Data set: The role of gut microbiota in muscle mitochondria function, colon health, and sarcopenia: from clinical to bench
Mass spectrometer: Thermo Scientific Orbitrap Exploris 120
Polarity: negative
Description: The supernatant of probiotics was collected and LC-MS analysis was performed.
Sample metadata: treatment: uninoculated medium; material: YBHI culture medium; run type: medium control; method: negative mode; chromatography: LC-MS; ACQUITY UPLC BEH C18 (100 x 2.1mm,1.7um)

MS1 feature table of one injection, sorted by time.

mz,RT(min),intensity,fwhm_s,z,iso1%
239.0,5.26,5.3e5,3,-,-
176.1,5.26,3.2e5,20,-,-
188.1,5.26,2.0e5,35,1,19
372.0,5.26,1.8e5,11,-,-
237.0,5.27,2.4e5,19,-,-
171.0,5.27,1.6e5,24,-,-
311.0,5.27,1.5e5,10,-,-
239.0,5.30,5.3e5,12,-,-
315.0,5.30,1.7e5,10,-,-
293.2,5.37,2.0e5,20,-,-
309.2,5.39,2.1e5,31,-,-
155.0,5.41,3.9e5,47,-,-
197.0,5.43,1.5e5,20,-,-
336.9,5.44,2.6e5,20,-,-
283.3,5.61,2.0e5,23,-,-
283.3,5.87,1.9e5,7,-,-
283.3,5.93,2.3e5,5,-,-
